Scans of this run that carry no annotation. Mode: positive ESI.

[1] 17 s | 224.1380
80.9890:16 91.0556:36 93.0687:92 94.0744:11 95.0511:25 102.0494:14 103.0307:14 107.9738:13 113.9627:19 119.0647:10 121.0645:48 121.0860:12 122.0650:13 132.0662:11 134.9635:12 134.9724:11 135.1201:15 136.9573:10 149.0236:23 149.9610:12 154.9774:12 164.9767:12 165.0558:100 165.0691:14 166.0579:54 198.9279:12 217.7509:12 219.0245:10

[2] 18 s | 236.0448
97.0055:22 100.9683:19 106.9931:85 119.9684:21 125.0025:100 131.9449:21 132.9967:22 133.9482:16 138.9603:16 143.0136:16 148.9765:28 149.0008:24 151.9622:17 160.9686:19 161.9860:32 162.0016:19 162.9636:18 169.0002:22 175.0202:53 176.9821:54 178.0210:17 180.9774:45 190.9561:19 192.9880:22 193.0270:88 193.9841:30 194.9931:38 203.1626:25

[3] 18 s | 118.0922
98.9831:67 100.0796:100 102.1283:25 105.0386:81

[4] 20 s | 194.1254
92.0498:16 107.0521:43 118.9444:9 119.9516:13 126.9603:16 131.9730:13 135.0451:100 135.0703:17 136.0496:33 138.0739:14 149.0700:8 150.0547:4 155.9738:18

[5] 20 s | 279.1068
90.9486:12 116.9632:12 121.0371:13 125.9584:11 136.9528:31 147.0238:14 149.0227:100 149.0503:13 150.0256:10 153.9548:85 154.0763:14 154.9668:12 158.9744:25 161.9763:13 167.0010:13 176.9845:89 177.9846:12 178.9990:47 194.9934:39 196.0042:18 197.0104:25 201.0441:20 203.0044:49 205.0143:16 219.0563:46 219.0750:11 236.0318:30 236.0584:12

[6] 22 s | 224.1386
77.0350:11 79.0527:8 90.9048:10 91.0529:97 92.0601:10 92.8962:11 93.0701:71 93.0793:13 95.0464:10 102.0386:22 102.9701:9 120.0522:11 121.0646:36 148.9803:11 149.0233:10 165.0543:100 165.0668:51 166.0576:28 166.9488:12 167.0346:19 168.1615:9 171.0642:9 178.1211:11 179.1093:11 184.9853:12 196.9745:9 206.0816:9 224.1426:33

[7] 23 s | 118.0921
102.0556:51 105.0355:100 114.0425:100

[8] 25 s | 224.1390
77.0391:14 78.0447:10 91.0568:35 93.0701:77 93.0859:23 94.0748:15 95.0494:10 103.0493:7 103.0571:10 105.0449:9 105.0762:12 106.0656:9 106.9645:9 118.0529:12 119.0530:9 121.0640:73 121.0860:11 122.0683:11 143.9543:12 150.9599:10 164.8253:8 165.0153:12 165.0547:100 165.1194:11 165.1419:11 167.0616:12 177.0501:10 179.1236:8

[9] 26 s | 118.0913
77.9446:15 105.0402:100

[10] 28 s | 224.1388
91.0520:15 91.0584:13 92.0556:15 93.0701:31 95.0479:7 103.0540:6 107.0477:13 108.0407:7 109.0566:7 119.0476:29 120.0556:8 121.0640:24 122.0683:8 129.9776:6 138.9549:6 149.0326:8 154.9679:6 155.0041:9 159.9680:6 163.0376:19 164.9888:10 165.0539:100 165.0986:7 166.0500:7 166.0666:7 176.9843:12 178.0047:6 181.0464:8

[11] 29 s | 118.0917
97.0070:78 97.0447:37 108.0470:34 114.0425:100 115.0058:84

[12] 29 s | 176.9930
72.9354:16 91.0538:23 98.9755:20 99.0440:21 102.9499:23 109.0790:26 125.0050:23 132.9933:81 140.9724:20 143.0044:12 144.1894:12 148.9224:8 148.9905:100 149.0046:27 149.0644:15 150.9750:15 160.0339:7

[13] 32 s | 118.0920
83.9289:100 94.9629:68

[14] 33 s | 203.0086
84.0786:13 84.9570:27 89.9376:10 90.9466:14 108.9582:12 113.9636:43 116.9675:16 118.9423:23 131.9742:66 132.9609:25 132.9760:14 133.0028:11 134.9609:14 134.9706:22 136.9525:100 136.9637:21 138.9502:9 138.9543:15 148.9583:25 148.9765:28 148.9887:10 149.9865:18 152.9880:16 154.9628:42 159.9670:74 168.0190:14 176.9813:16 179.0099:14

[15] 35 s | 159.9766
81.0331:20 84.9607:100 102.9437:24 102.9739:38 103.0245:21 104.9492:19 107.0010:25 107.9492:49 112.0860:28 114.0605:31 115.0748:30 116.1083:28 117.9315:25 117.9565:20 119.0229:31 121.0793:25 130.9638:21 131.9677:25 131.9765:20 132.9914:22 135.0497:50 137.0362:19 137.0612:22 144.0075:28 147.0304:21 149.0326:22 151.0314:22 155.0461:20

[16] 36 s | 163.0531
78.0447:22 80.0508:24 86.9940:21 93.0571:21 97.0432:19 98.0593:19 99.0257:23 100.0260:19 104.0572:23 105.0527:18 106.0655:47 117.0363:37 118.0413:27 118.0639:44 119.0714:25 121.0748:100 122.0345:18 123.0869:30 123.9802:21 126.0908:28 131.0163:20 134.0173:22 135.0494:92 136.0559:19 137.0592:63 147.9502:23 148.9614:37 150.9806:22

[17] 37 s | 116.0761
81.9992:28 97.0794:100

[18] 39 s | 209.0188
83.0616:10 84.8838:3 121.9686:13 122.9249:100 122.9341:16 123.0020:4 124.9229:8 124.9400:11 124.9656:18 128.8891:3 132.1313:14 142.1326:3 149.0775:18 150.0341:3 167.1823:3 202.1602:11

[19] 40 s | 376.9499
122.9258:43 124.9143:7 154.1363:6 156.0778:11 181.9600:7 198.1182:9 199.1285:15 200.1216:9 206.8821:19 206.8889:19 206.9017:14 207.0122:9 208.8832:20 208.9722:64 208.9968:14 209.0101:100 211.0060:14 211.0647:7 231.9885:28 233.9885:6 236.0828:24 260.0454:6 291.9785:7 339.0978:15 339.1185:10 357.1049:9 359.9196:6 375.1215:36

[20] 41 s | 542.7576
129.1064:12 149.0065:13 156.0733:14 185.0311:17 185.0665:13 208.8819:13 208.9720:30 212.8527:100 213.0777:13 214.0744:17 222.9851:24 233.9745:15 234.0049:13 236.0791:84 252.0723:12 260.1272:26 261.0263:12 301.0092:21 311.0551:19 331.0846:12 348.1509:16 349.0712:12 358.9183:12 367.8564:14 396.1007:12 399.0799:12 407.2497:14 435.0643:13

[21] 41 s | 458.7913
110.0693:10 128.0681:18 129.0690:12 150.1016:9 154.1313:17 184.0712:13 197.0948:9 198.1123:34 198.1217:56 199.1159:8 212.8532:11 212.8584:18 212.8620:10 214.1114:22 216.1180:18 220.0838:8 232.1109:15 242.1062:27 260.1122:26 261.1197:11 281.9628:8 298.9891:14 299.0012:14 310.8311:8 439.1770:15 439.1969:12 440.1934:12 457.2032:100

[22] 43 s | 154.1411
81.0441:5 81.9340:2 83.0589:7 90.8669:3 95.0601:100 96.0460:5 96.0681:27 97.0206:3 98.9831:8 109.0806:3 110.0581:7 110.0711:38 110.0821:10 110.0982:9 122.0745:14 123.0207:2 123.0768:5 137.0949:32 154.1389:29

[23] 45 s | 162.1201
85.0281:33 86.0314:2 102.0918:44 103.0386:100 103.0945:5 104.0419:3 121.0489:3

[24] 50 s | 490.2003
84.0441:22 102.0543:9 130.0497:26 131.0511:3 145.0560:3 146.0839:9 147.0206:8 147.0460:2 147.0773:28 148.0601:100 148.0762:15 149.0615:5 150.0784:3 162.0745:3 184.0727:47 184.1039:4 185.0770:3 191.1032:2 226.0796:3 264.0399:21 360.0634:11 360.1011:2 361.0659:3 361.0710:3 378.0495:2 378.0743:19 378.0989:2 379.0724:3

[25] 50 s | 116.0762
98.0585:100 98.0729:32 102.0572:24

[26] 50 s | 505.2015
85.0302:2 98.0596:12 116.0703:10 144.0654:20 145.0491:3 145.0705:2 162.0768:100 163.0589:5 163.0788:8 325.1140:3

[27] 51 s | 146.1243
84.0439:19 85.0276:5 85.0635:2 87.0435:100 88.0469:9 88.0593:3 98.0609:11 100.0733:9 101.0181:25 102.0541:3 144.0647:5 144.1075:3

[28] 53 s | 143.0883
84.0808:6 97.0760:100 98.0794:8 98.0881:3 101.0694:4

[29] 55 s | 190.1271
84.0435:20 84.0799:38 85.0306:5 85.0885:5 86.9926:4 100.0735:25 106.9994:5 110.0598:20 113.0696:11 127.0875:100 127.1104:6 128.0702:12 128.0909:4 129.1030:3 130.0474:5 130.1050:5 131.0041:4 134.9760:3 135.0418:6 136.9555:6 146.0316:4 172.0929:5 173.0903:13 174.0754:9 174.0948:5 174.1130:7 174.1494:3 175.0252:4

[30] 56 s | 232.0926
80.0508:3 96.0807:5 127.0315:13 128.0369:2 140.0719:3 142.0922:6 143.0230:2 144.0661:5 144.0804:2 145.0686:2 158.0811:6 168.0665:4 172.0598:20 173.0641:4 185.0896:2 186.0767:100 186.1224:2 187.0784:16 230.1108:3
